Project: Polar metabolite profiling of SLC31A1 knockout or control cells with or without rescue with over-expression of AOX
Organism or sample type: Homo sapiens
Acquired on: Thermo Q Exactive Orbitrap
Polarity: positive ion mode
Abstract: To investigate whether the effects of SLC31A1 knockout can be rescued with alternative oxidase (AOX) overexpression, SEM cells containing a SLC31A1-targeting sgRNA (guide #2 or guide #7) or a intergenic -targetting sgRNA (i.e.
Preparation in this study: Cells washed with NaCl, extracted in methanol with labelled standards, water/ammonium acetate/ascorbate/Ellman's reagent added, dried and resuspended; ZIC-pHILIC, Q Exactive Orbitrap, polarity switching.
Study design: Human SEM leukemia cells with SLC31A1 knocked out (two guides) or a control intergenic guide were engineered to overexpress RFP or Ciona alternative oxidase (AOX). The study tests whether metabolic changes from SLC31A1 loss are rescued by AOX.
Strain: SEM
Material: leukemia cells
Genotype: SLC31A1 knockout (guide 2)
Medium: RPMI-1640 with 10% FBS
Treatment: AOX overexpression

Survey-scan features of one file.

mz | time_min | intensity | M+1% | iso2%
185.118 | 14.01 | 6.8e4 | - | -
175.125 | 14.03 | 1.7e5 | - | -
167.154 | 14.03 | 5.9e4 | - | -
627.117 | 14.03 | 4.3e4 | - | -
175.056 | 14.06 | 7.2e4 | - | -
391.051 | 14.06 | 3.9e4 | - | -
163.071 | 14.06 | 3.8e4 | - | -
714.889 | 14.06 | 3.8e4 | - | -
212.165 | 14.06 | 3.1e4 | - | -
193.002 | 14.06 | 3.1e4 | - | -
484.092 | 14.06 | 3.0e4 | - | -
478.081 | 14.06 | 3.0e4 | - | -
207.018 | 14.06 | 2.9e4 | - | -
175.182 | 14.08 | 8.2e4 | - | -
175.131 | 14.08 | 5.1e4 | - | -
185.134 | 14.08 | 4.3e4 | - | -
89.071 | 14.08 | 2.7e4 | - | -
74.023 | 14.08 | 2.7e4 | - | -
175.104 | 14.08 | 2.7e4 | - | -
175.144 | 14.08 | 2.7e4 | - | -
211.169 | 14.08 | 2.5e4 | - | -
186.076 | 14.08 | 2.3e4 | - | -
371.211 | 14.08 | 2.3e4 | - | -
130.098 | 14.11 | 3.3e5 | 5 | -
70.065 | 14.11 | 1.8e5 | - | -
219.083 | 14.11 | 1.4e5 | - | -
138.105 | 14.11 | 9.6e4 | - | -
185.119 | 14.11 | 8.9e4 | - | -
157.108 | 14.11 | 6.7e4 | - | -
213.075 | 14.11 | 3.5e4 | - | -
159.113 | 14.11 | 3.4e4 | - | -
185.061 | 14.11 | 3.0e4 | - | -
237.081 | 14.11 | 2.5e4 | - | -
183.102 | 14.11 | 2.4e4 | - | -
171.102 | 14.11 | 2.4e4 | - | -
98.096 | 14.11 | 2.3e4 | - | -
175.113 | 14.14 | 2.7e5 | - | -
101.071 | 14.14 | 2.3e5 | - | -
207.109 | 14.14 | 1.3e5 | - | -
175.109 | 14.14 | 1.1e5 | - | -
253.096 | 14.14 | 8.3e4 | - | -
710.072 | 14.14 | 4.8e4 | - | -
179.091 | 14.14 | 4.5e4 | - | -
311.179 | 14.14 | 4.4e4 | - | -
219.109 | 14.14 | 3.5e4 | - | -
73.064 | 14.14 | 3.2e4 | - | -
191.164 | 14.14 | 2.9e4 | - | -
169.086 | 14.14 | 2.6e4 | - | -
175.127 | 14.16 | 2.5e5 | - | -
184.130 | 14.16 | 1.6e5 | - | -
75.075 | 14.16 | 5.6e4 | - | -
187.131 | 14.16 | 5.3e4 | - | -
218.186 | 14.16 | 4.9e4 | - | -
229.091 | 14.16 | 4.4e4 | - | -
238.115 | 14.16 | 3.8e4 | - | -
263.104 | 14.16 | 3.2e4 | - | -
199.170 | 14.16 | 2.8e4 | - | -
87.079 | 14.16 | 2.5e4 | - | -
175.180 | 14.19 | 1.0e5 | - | -
167.104 | 14.19 | 1.0e5 | - | -
175.129 | 14.19 | 8.9e4 | - | -
175.107 | 14.19 | 6.3e4 | - | -
714.638 | 14.19 | 3.9e4 | - | -
159.096 | 14.19 | 3.3e4 | - | -
185.194 | 14.19 | 3.0e4 | - | -
175.098 | 14.19 | 2.5e4 | - | -
175.134 | 14.19 | 2.5e4 | - | -
235.057 | 14.21 | 3.1e4 | - | -
185.138 | 14.21 | 3.0e4 | - | -
779.602 | 14.21 | 3.0e4 | - | -
192.138 | 14.21 | 2.8e4 | - | -
122.084 | 14.21 | 2.3e4 | - | -
177.066 | 14.21 | 2.3e4 | - | -
521.063 | 14.26 | 3.0e4 | - | -
237.170 | 14.26 | 2.8e4 | - | -
509.076 | 14.26 | 2.8e4 | - | -
434.333 | 14.26 | 2.7e4 | - | -
116.107 | 14.26 | 2.4e4 | - | -
185.119 | 14.29 | 6.5e4 | - | -
496.093 | 14.29 | 2.4e4 | - | -
175.182 | 14.34 | 2.8e4 | - | -
198.149 | 14.39 | 3.0e4 | - | -
159.157 | 14.39 | 2.4e4 | - | -
617.944 | 14.39 | 2.3e4 | - | -
531.060 | 14.45 | 5.4e4 | - | -
290.269 | 14.45 | 3.1e4 | - | -
82.014 | 14.45 | 2.5e4 | - | -
489.049 | 14.45 | 2.3e4 | - | -
526.104 | 14.47 | 8.5e4 | - | -
419.062 | 14.47 | 4.4e4 | - | -
205.086 | 14.50 | 2.6e4 | - | -
553.042 | 14.50 | 2.2e4 | - | -
294.227 | 14.55 | 3.1e4 | - | -
119.090 | 14.58 | 2.3e4 | - | -
189.135 | 14.60 | 6.9e4 | - | -
222.113 | 14.63 | 2.6e4 | - | -
186.149 | 14.65 | 2.6e4 | - | -
456.937 | 14.70 | 5.2e4 | - | -
156.138 | 14.78 | 3.0e4 | - | -
257.933 | 14.81 | 5.5e4 | - | -
97.991 | 14.86 | 2.8e4 | - | -
202.108 | 14.86 | 2.5e4 | - | -
262.888 | 14.89 | 2.2e4 | - | -
436.341 | 14.91 | 2.7e4 | - | -
505.063 | 15.02 | 5.2e4 | - | -
255.009 | 15.02 | 2.7e4 | - | -
710.216 | 15.07 | 2.8e4 | - | -
129.066 | 15.09 | 2.9e4 | - | -
552.101 | 15.14 | 3.6e4 | - | -
498.109 | 15.17 | 6.3e4 | 26 | -
440.942 | 15.38 | 4.8e4 | - | -
174.998 | 15.43 | 2.6e4 | - | -
154.044 | 15.46 | 6.4e4 | - | -
234.918 | 15.53 | 2.0e5 | - | -
168.946 | 15.53 | 1.1e5 | - | -
242.985 | 15.53 | 2.5e4 | - | -
277.200 | 15.71 | 2.5e4 | - | -
400.886 | 15.74 | 5.3e4 | - | -
165.051 | 15.74 | 2.8e4 | - | -
168.123 | 15.79 | 3.3e4 | - | -
180.045 | 15.95 | 1.1e5 | - | -
128.954 | 16.02 | 3.4e5 | - | -
220.925 | 16.02 | 2.6e4 | - | -
552.102 | 16.05 | 3.2e4 | - | -
335.944 | 16.08 | 2.9e4 | - | -
139.018 | 16.13 | 8.9e4 | - | -
234.918 | 16.15 | 1.0e5 | - | -
274.910 | 16.15 | 5.5e4 | - | -
710.216 | 16.15 | 3.0e4 | - | -
242.985 | 16.15 | 2.7e4 | - | -
165.068 | 16.18 | 3.9e4 | - | -
370.981 | 16.21 | 3.3e4 | - | -
176.103 | 16.36 | 2.6e5 | 9 | -
293.989 | 16.44 | 2.7e4 | - | -
206.067 | 16.46 | 2.5e4 | - | -
124.041 | 16.49 | 3.1e4 | - | -
311.944 | 16.52 | 3.4e4 | - | -
322.909 | 16.57 | 5.6e4 | - | -
293.005 | 16.57 | 5.0e4 | - | -
388.992 | 16.57 | 2.2e4 | - | -
346.981 | 16.59 | 4.3e4 | - | -
352.971 | 16.59 | 3.7e4 | - | -
256.984 | 16.62 | 3.9e4 | - | -
334.960 | 16.62 | 3.1e4 | - | -
592.113 | 16.62 | 2.6e4 | - | -
367.093 | 16.65 | 3.4e4 | - | -
163.071 | 16.67 | 1.1e5 | - | -
353.954 | 16.72 | 3.4e4 | - | -
298.993 | 16.75 | 3.2e4 | - | -
440.942 | 16.78 | 5.5e4 | - | -
575.086 | 16.85 | 3.4e4 | - | -
211.097 | 16.85 | 2.4e4 | - | -
393.946 | 16.88 | 8.1e4 | - | -
280.983 | 16.91 | 5.1e4 | - | -
274.994 | 16.93 | 8.2e4 | - | -
125.038 | 16.93 | 3.3e4 | - | -
375.936 | 16.96 | 8.7e4 | - | -
261.121 | 16.96 | 2.2e4 | - | -
218.936 | 16.98 | 2.8e4 | - | -
146.165 | 17.03 | 2.8e5 | - | -
158.165 | 17.03 | 1.8e5 | 10 | -
278.903 | 17.03 | 3.7e4 | - | -
304.899 | 17.06 | 3.3e4 | - | -
378.899 | 17.11 | 5.6e4 | - | -
119.040 | 17.11 | 4.2e4 | - | -
198.001 | 17.14 | 5.5e4 | - | -
215.028 | 17.14 | 2.7e4 | - | -
351.936 | 17.16 | 1.1e5 | - | -
452.880 | 17.16 | 8.1e4 | - | -
197.017 | 17.24 | 9.9e4 | - | -
297.959 | 17.24 | 8.6e4 | - | -
142.948 | 17.24 | 6.4e4 | - | -
374.902 | 17.27 | 1.9e5 | - | -
182.078 | 17.27 | 1.1e5 | - | -
315.970 | 17.27 | 7.5e4 | - | -
221.017 | 17.27 | 7.3e4 | - | -
163.033 | 17.27 | 2.8e4 | - | -
143.040 | 17.29 | 1.7e5 | - | -
438.840 | 17.29 | 5.6e4 | 27 | -
239.027 | 17.29 | 5.1e4 | - | -
135.076 | 17.29 | 4.9e4 | - | -
390.876 | 17.29 | 3.3e4 | - | -
257.968 | 17.29 | 2.5e4 | - | -
244.933 | 17.32 | 4.6e4 | - | -
141.051 | 17.32 | 2.9e4 | - | -
140.959 | 17.35 | 4.0e4 | - | -
219.983 | 17.35 | 3.6e4 | - | -
161.050 | 17.37 | 1.5e5 | - | -
179.061 | 17.37 | 5.5e4 | - | -
122.006 | 17.37 | 3.0e4 | - | -
160.901 | 17.37 | 2.6e4 | - | -
257.038 | 17.37 | 2.5e4 | - | -
237.993 | 17.40 | 3.9e4 | - | -
375.902 | 17.40 | 3.3e4 | - | -
273.960 | 17.42 | 4.9e4 | - | -
418.892 | 17.45 | 4.6e4 | - | -
137.050 | 17.45 | 3.6e4 | - | -
460.823 | 17.45 | 2.6e4 | - | -
164.930 | 17.48 | 8.8e4 | - | -
422.865 | 17.48 | 5.6e4 | - | -
